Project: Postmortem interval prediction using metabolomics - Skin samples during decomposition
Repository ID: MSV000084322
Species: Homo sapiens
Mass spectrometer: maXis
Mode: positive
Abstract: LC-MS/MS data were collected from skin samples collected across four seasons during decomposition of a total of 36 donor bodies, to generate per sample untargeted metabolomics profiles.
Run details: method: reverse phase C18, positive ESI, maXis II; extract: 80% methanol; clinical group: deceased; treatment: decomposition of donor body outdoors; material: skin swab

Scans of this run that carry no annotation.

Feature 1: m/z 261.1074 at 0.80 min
261.107, 100; 245.080, 18; 227.085, 16; 189.095, 15
243.133, 14; 189.113, 10; 251.035, 10; 97.034, 9
98.983, 9; 219.048, 9; 251.072, 9; 242.132, 8
163.960, 7; 225.077, 7

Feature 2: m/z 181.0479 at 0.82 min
181.048, 100; 171.007, 11; 141.961, 8; 164.030, 8
162.029, 8; 96.956, 6; 165.054, 5; 99.078, 4

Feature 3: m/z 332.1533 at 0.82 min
149.060, 100; 185.126, 16; 150.063, 13; 148.062, 10
137.059, 6; 121.102, 6; 186.126, 6; 157.127, 6
239.096, 6; 261.146, 6; 279.013, 6; 105.024, 5
151.061, 5; 158.088, 5

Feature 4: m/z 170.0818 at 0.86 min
170.079, 100; 153.057, 11; 153.097, 9; 95.045, 6
148.023, 6; 124.082, 4; 143.087, 4; 96.077, 4
153.031, 4; 141.056, 3; 165.067, 3; 143.914, 3
125.083, 3; 129.057, 3

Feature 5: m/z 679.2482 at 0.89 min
365.136, 100; 337.105, 70; 366.139, 32; 338.113, 13
337.014, 4; 367.134, 4; 339.103, 4

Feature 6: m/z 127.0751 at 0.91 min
127.071, 100; 99.075, 52; 109.052, 16; 85.060, 14
99.052, 5

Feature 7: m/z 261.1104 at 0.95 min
261.109, 100; 191.036, 7; 105.079, 6; 219.064, 5
195.797, 5; 242.107, 4; 140.064, 4; 215.061, 3
208.141, 3; 249.230, 3; 179.063, 3; 189.089, 3
237.059, 3; 223.043, 2

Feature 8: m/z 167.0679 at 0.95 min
167.070, 100; 143.982, 20; 161.997, 16; 123.067, 14
124.047, 12; 96.083, 11; 140.045, 11; 148.033, 10
101.023, 10

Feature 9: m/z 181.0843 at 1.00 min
181.083, 100; 159.972, 24; 110.977, 20; 159.954, 15
121.058, 15; 125.050, 12

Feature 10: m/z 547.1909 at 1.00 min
337.105, 100; 338.104, 22; 233.080, 14; 234.073, 4

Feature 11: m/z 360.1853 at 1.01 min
163.075, 100; 105.035, 50; 164.080, 20; 164.058, 15
157.058, 12; 227.132, 11; 128.965, 11; 263.054, 11
285.061, 9; 343.170, 9; 163.026, 8; 199.066, 8
233.076, 8; 199.093, 8

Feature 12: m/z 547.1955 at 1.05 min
337.105, 100; 338.111, 13; 233.080, 11; 337.044, 8
365.139, 7; 234.077, 4; 365.094, 4

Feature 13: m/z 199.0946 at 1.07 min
199.094, 100; 105.028, 33; 139.097, 25; 181.091, 23
164.079, 22; 165.039, 19; 153.089, 16; 111.038, 14
121.031, 12

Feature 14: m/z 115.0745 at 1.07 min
115.077, 100; 97.059, 13

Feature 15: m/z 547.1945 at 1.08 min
337.104, 100; 233.077, 18; 338.101, 14; 337.045, 9
365.140, 6; 233.027, 3

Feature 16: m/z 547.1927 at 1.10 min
337.105, 100; 338.105, 25; 233.078, 19; 234.081, 5
337.022, 4; 365.126, 4

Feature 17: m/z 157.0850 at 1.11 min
97.065, 100; 139.032, 72; 109.105, 65; 125.001, 55
138.103, 50; 111.081, 42; 141.055, 38

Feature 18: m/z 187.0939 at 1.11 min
187.092, 100; 169.089, 79; 127.077, 36; 141.092, 23
145.130, 22; 157.125, 20; 169.043, 20; 143.057, 18
181.949, 17; 141.049, 15; 126.058, 15; 152.107, 13
151.071, 12; 157.976, 10

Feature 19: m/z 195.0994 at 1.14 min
195.099, 100; 155.045, 23; 179.113, 23; 109.071, 21
151.065, 20; 170.975, 14; 178.062, 11

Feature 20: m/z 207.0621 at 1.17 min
207.065, 100; 155.073, 14; 105.029, 14; 124.094, 12
123.041, 9; 179.999, 7

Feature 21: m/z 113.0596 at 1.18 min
113.059, 100; 95.049, 25

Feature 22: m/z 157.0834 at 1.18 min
157.084, 100; 140.083, 9; 139.076, 8; 141.079, 5

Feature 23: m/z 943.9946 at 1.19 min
943.983, 100; 337.098, 20; 370.896, 15; 243.104, 13
543.951, 13; 667.119, 13; 620.064, 11; 366.098, 10
278.111, 10; 339.105, 10; 565.955, 9; 771.465, 9
625.416, 8; 789.950, 7

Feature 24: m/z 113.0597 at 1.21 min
113.061, 100; 95.045, 13

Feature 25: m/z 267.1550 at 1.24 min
214.010, 100; 97.069, 84; 192.097, 68; 241.038, 66
245.037, 65; 136.069, 64; 139.093, 58; 265.159, 56
225.075, 55; 165.150, 53; 162.027, 48; 203.113, 45
215.050, 34; 225.179, 19

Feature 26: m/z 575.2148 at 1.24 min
365.138, 100; 337.110, 53; 261.109, 41; 338.112, 12
262.110, 11; 366.116, 10; 365.059, 9; 233.062, 9
235.089, 7; 209.950, 6; 243.107, 6; 277.111, 5
367.118, 4; 511.125, 4

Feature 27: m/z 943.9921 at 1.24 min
943.993, 100; 233.075, 7; 810.942, 7; 228.902, 7
585.099, 6; 314.977, 6; 205.051, 6; 365.085, 4
783.015, 4; 789.940, 4; 661.344, 3; 940.503, 3

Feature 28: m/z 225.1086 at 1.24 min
109.096, 100; 160.992, 98; 186.081, 85; 219.054, 83
173.138, 73; 105.029, 57; 209.068, 38; 181.085, 18

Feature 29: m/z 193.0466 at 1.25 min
193.044, 100; 157.096, 24; 132.104, 23; 88.042, 16
140.077, 14; 168.957, 10

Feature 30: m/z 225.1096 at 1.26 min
225.113, 100; 141.088, 27; 170.048, 20; 153.048, 20
207.104, 20; 169.047, 16; 169.123, 14; 180.990, 14
198.028, 14; 194.051, 11

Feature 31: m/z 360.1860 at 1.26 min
163.075, 100; 105.022, 13; 208.999, 12; 162.834, 9
175.033, 9; 164.077, 9; 164.056, 8; 105.036, 8
215.082, 7; 285.122, 7; 255.206, 6; 183.144, 6
237.022, 6; 136.079, 5

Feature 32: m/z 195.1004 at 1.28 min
177.953, 100; 149.091, 89; 163.958, 78

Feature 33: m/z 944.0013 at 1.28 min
342.908, 100; 369.095, 98; 661.157, 92; 790.010, 89
611.983, 86; 219.064, 82; 321.182, 68; 389.088, 68
657.251, 68; 751.911, 68; 555.176, 66; 451.490, 60
793.948, 58; 420.991, 54

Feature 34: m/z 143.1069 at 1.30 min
143.104, 100; 107.084, 32; 125.097, 29; 125.081, 16
125.065, 10; 95.090, 9; 97.079, 8; 86.065, 8
113.055, 6; 126.106, 6; 122.025, 5; 125.154, 3

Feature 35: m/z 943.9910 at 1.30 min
943.990, 100; 554.842, 12; 428.284, 9; 784.370, 8
423.006, 8; 443.001, 7; 902.012, 7; 563.176, 6
770.870, 6; 627.324, 5; 782.913, 3; 295.117, 3
310.751, 3; 603.949, 3

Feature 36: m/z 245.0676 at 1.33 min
245.069, 100; 217.078, 35; 141.053, 24; 95.087, 22
100.109, 20; 199.061, 20; 237.052, 20; 221.984, 19
226.059, 19; 218.075, 18; 235.090, 16; 184.155, 14
219.079, 14; 226.137, 14

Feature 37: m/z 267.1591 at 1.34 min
243.049, 100; 262.114, 74; 214.083, 65; 265.257, 56
183.103, 55; 207.180, 52; 259.129, 41; 210.194, 39

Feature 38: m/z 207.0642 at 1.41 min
207.061, 100; 119.073, 27; 167.064, 17; 106.043, 17
105.025, 15; 189.038, 12; 180.146, 9; 203.037, 8
171.088, 7

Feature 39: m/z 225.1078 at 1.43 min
225.109, 100; 105.029, 36; 139.111, 25; 206.088, 22
161.136, 22; 121.031, 21; 207.132, 19; 209.130, 16
170.082, 12; 177.056, 12; 209.159, 11; 140.062, 10
201.058, 8; 183.025, 5

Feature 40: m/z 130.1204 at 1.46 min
130.121, 100; 95.058, 3

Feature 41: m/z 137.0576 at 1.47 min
137.053, 100; 137.017, 26; 136.999, 12

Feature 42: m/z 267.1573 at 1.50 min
267.158, 100; 115.091, 50; 244.076, 36; 143.097, 31
199.099, 30; 240.043, 26; 222.064, 25; 159.093, 25
215.024, 25; 224.999, 24; 143.047, 19; 97.066, 18
193.101, 5

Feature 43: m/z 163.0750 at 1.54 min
163.072, 100; 105.033, 62; 98.995, 8; 101.086, 8

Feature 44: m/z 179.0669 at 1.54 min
179.066, 100; 137.067, 18; 157.960, 12; 105.035, 11

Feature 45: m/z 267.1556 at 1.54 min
267.153, 100; 162.013, 25; 244.044, 23; 202.045, 23
176.109, 21; 153.055, 19; 238.962, 19; 115.071, 18
197.006, 18; 115.093, 17; 262.023, 17; 225.069, 16
204.130, 16; 265.254, 12

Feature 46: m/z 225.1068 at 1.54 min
207.108, 100; 189.074, 94; 139.113, 88; 123.073, 80
167.095, 78; 197.028, 45

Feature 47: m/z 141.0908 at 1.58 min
141.094, 100; 97.066, 84; 113.093, 30; 95.084, 15
98.065, 12; 97.104, 10; 113.058, 9; 116.960, 8
97.025, 6; 131.989, 6; 97.972, 3

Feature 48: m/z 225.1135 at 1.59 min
225.113, 100; 105.039, 15; 185.086, 14; 95.047, 12
83.059, 9

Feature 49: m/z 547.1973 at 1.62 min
337.102, 100; 338.095, 22; 233.078, 20; 339.099, 10
337.017, 8; 337.044, 5; 337.178, 4; 246.050, 3
236.147, 3; 300.086, 3

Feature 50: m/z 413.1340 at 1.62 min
251.081, 100; 236.043, 99; 355.196, 94; 351.202, 93
197.061, 89; 357.109, 86; 368.194, 83; 329.025, 76
227.125, 74; 211.101, 71; 242.232, 67; 393.341, 66
259.071, 63; 183.096, 61

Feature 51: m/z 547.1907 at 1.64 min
337.103, 100; 338.111, 18; 233.077, 13; 545.131, 4
321.170, 3

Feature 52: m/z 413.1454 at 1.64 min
181.090, 100; 223.021, 58; 183.100, 56; 233.080, 47
368.108, 43; 368.993, 42; 326.301, 41; 160.060, 38
305.006, 38; 255.054, 37; 263.084, 36; 238.999, 34
283.042, 33; 353.120, 31

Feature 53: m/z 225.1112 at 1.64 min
225.110, 100; 205.069, 28; 97.100, 20; 209.016, 18
208.184, 17; 183.103, 15; 209.156, 15; 96.135, 7

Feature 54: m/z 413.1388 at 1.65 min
413.139, 100; 251.088, 17; 261.152, 17; 212.988, 16
129.037, 16; 156.136, 15; 411.101, 14; 268.159, 13
183.099, 13; 189.038, 13; 267.041, 13; 239.001, 12
211.072, 12; 224.061, 12

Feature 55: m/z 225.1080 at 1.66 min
225.106, 100; 145.112, 18; 127.115, 17; 166.134, 12
151.061, 12; 207.098, 12; 203.043, 12; 105.034, 11
201.005, 11; 209.077, 11; 176.080, 11; 133.103, 9

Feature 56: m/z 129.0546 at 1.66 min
129.054, 100; 129.093, 13

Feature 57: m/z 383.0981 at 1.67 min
383.095, 100; 221.046, 20; 225.112, 16; 213.111, 15
337.173, 15; 195.097, 14; 381.124, 14; 223.088, 13
235.056, 13; 365.111, 13; 245.097, 13; 248.974, 13
199.086, 13; 217.080, 12

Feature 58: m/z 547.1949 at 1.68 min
337.104, 100; 338.102, 20; 233.080, 12; 234.088, 4
339.118, 3

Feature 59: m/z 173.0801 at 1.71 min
155.073, 100; 150.005, 92; 145.095, 65; 155.103, 61
163.005, 61; 137.055, 58; 98.098, 49; 111.047, 48
127.070, 48; 145.056, 48; 95.050, 44; 128.085, 39
109.066, 18; 85.872, 11

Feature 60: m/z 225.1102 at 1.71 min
225.108, 100; 221.034, 16; 179.103, 14; 207.098, 13
206.071, 11; 207.136, 11; 209.082, 11; 192.068, 10
172.999, 9; 190.140, 9; 201.085, 8; 223.084, 7
111.047, 7; 215.063, 6

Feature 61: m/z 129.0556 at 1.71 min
129.053, 100; 111.085, 27; 111.064, 24; 90.938, 20
111.034, 19; 83.089, 18; 82.076, 13

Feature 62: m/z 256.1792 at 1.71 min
239.147, 100; 219.201, 16; 105.026, 16; 163.069, 15
177.108, 15; 237.204, 15; 233.083, 14; 220.214, 13
251.077, 13; 198.064, 13; 240.163, 13; 177.068, 13
225.029, 12; 239.213, 12

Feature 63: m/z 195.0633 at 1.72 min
195.063, 100; 195.098, 21; 195.014, 7; 194.122, 3

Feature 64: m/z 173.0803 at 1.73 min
173.084, 100; 155.109, 31; 155.076, 26; 143.070, 24
162.014, 20; 95.084, 19; 150.011, 16

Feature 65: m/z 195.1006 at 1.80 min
195.103, 100; 177.083, 22; 176.040, 16; 160.983, 12
177.049, 12; 179.038, 11; 158.056, 11; 151.041, 10
163.127, 5

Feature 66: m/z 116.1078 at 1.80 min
116.105, 100; 92.952, 14

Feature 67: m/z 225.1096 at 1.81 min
209.155, 100; 191.153, 71; 121.029, 67; 195.078, 66
159.964, 60; 125.061, 57; 223.097, 45; 211.125, 38
208.060, 36; 202.985, 34; 209.196, 16

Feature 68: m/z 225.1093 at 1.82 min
225.113, 100; 123.114, 12; 107.031, 11; 147.118, 11
105.036, 10; 141.096, 10; 209.034, 10; 152.051, 8
179.064, 8; 209.134, 5

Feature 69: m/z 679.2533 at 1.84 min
365.135, 100; 337.103, 53; 366.140, 22; 338.105, 10
365.039, 3

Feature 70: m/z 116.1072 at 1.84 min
116.110, 100; 116.096, 30; 115.073, 12; 115.039, 10

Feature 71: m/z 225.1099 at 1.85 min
225.111, 100; 141.093, 16; 206.081, 15; 192.102, 13
163.085, 11; 147.070, 8; 179.099, 8; 207.090, 7

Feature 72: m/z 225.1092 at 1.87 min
225.111, 100; 196.037, 14; 151.069, 10; 181.037, 10
109.097, 9; 223.067, 9; 164.062, 8; 155.973, 8
209.066, 8; 118.065, 7; 209.124, 6; 149.086, 5
163.032, 5; 167.033, 3

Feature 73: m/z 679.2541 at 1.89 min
365.137, 100; 337.104, 43; 366.142, 26; 338.111, 14

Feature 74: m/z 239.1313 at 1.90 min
163.079, 100; 163.060, 50; 185.111, 26; 137.089, 26
148.077, 24; 115.074, 22; 179.009, 21; 221.078, 18
181.040, 18; 223.174, 16; 204.068, 16; 209.046, 11
234.996, 10

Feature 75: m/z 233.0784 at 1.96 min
233.080, 100; 160.987, 3; 105.036, 3; 95.090, 2
219.056, 2; 139.063, 2; 200.082, 2; 217.087, 1
205.075, 1; 155.037, 1; 197.120, 1

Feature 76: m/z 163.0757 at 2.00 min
163.079, 100; 105.027, 16; 119.090, 13; 146.048, 4

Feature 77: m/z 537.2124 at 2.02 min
337.104, 100; 303.085, 18; 338.108, 18; 435.129, 6
139.033, 6; 304.087, 5; 365.138, 5; 339.107, 4
436.136, 4; 253.097, 3; 225.115, 3; 262.113, 3
189.802, 3; 366.153, 3

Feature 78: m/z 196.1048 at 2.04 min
179.106, 100; 179.063, 78; 137.055, 74; 101.021, 71
106.041, 71; 190.992, 61; 107.050, 60; 95.076, 58
177.074, 56; 172.908, 55; 152.069, 52; 119.079, 51
175.101, 15; 178.052, 13

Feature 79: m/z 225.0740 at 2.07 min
225.073, 100; 223.093, 6; 207.105, 4; 219.032, 3
191.048, 3; 199.036, 3; 127.111, 3; 190.125, 3
219.060, 3; 178.107, 2; 169.050, 2; 209.141, 2
207.064, 2; 183.178, 2

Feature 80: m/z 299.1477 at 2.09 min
283.175, 100; 299.144, 21; 133.083, 11; 284.184, 9
297.118, 8; 89.058, 7; 169.053, 6; 239.152, 5
283.089, 5; 280.103, 4; 170.030, 4; 193.159, 4
265.166, 4; 124.082, 4

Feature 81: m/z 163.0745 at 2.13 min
163.073, 100; 106.039, 14; 105.034, 13; 129.091, 8
105.014, 6; 143.067, 4

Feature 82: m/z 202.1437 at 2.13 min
184.129, 100; 183.105, 88; 156.130, 81; 148.122, 72
128.101, 69; 115.980, 59; 166.113, 56; 151.036, 56
165.096, 53; 167.094, 53; 103.079, 50; 167.040, 50
156.107, 47; 157.076, 47

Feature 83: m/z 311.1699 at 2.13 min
156.078, 100; 294.053, 84; 178.938, 83; 210.127, 73
103.071, 71; 102.968, 65; 265.132, 64; 293.204, 60
95.050, 59; 156.102, 59; 127.078, 54; 178.051, 54
181.102, 53; 309.171, 53

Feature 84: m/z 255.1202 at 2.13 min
255.118, 100; 163.080, 27; 238.124, 27; 179.066, 19
111.080, 18; 168.056, 17; 175.115, 17; 221.117, 16
219.107, 16; 127.039, 16; 100.044, 15; 229.105, 15
237.122, 14; 197.017, 14

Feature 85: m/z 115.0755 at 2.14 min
115.076, 100; 97.034, 11

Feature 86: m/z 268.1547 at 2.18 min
268.155, 100; 191.073, 12; 209.077, 11; 229.063, 10
129.053, 10; 151.038, 9; 166.100, 9; 260.118, 9
266.139, 9; 165.055, 9; 249.112, 9; 95.051, 8
231.109, 8; 251.196, 8

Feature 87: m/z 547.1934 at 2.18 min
337.105, 100; 338.113, 21; 233.074, 16; 339.116, 7
545.154, 5; 365.136, 4

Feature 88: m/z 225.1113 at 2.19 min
225.108, 100; 208.145, 11; 209.136, 10; 207.104, 10
121.062, 9; 113.068, 7; 209.102, 7; 223.067, 7
132.063, 7; 111.098, 6; 167.046, 6; 206.127, 6
181.159, 5; 209.058, 5

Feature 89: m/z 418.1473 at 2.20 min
303.091, 100; 221.072, 56; 118.088, 38; 203.111, 38
300.171, 35; 233.070, 28; 151.035, 28; 181.046, 27
126.068, 23; 301.198, 22; 285.907, 21; 300.204, 21
304.090, 21; 221.037, 20

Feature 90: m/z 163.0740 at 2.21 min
163.075, 100; 105.034, 74

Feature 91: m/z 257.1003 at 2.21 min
239.116, 100; 95.038, 88; 153.053, 80; 219.114, 80
239.094, 78; 241.155, 78; 205.083, 77; 203.062, 73
241.089, 72; 93.061, 70; 211.098, 70; 238.151, 70
239.153, 70; 240.098, 70
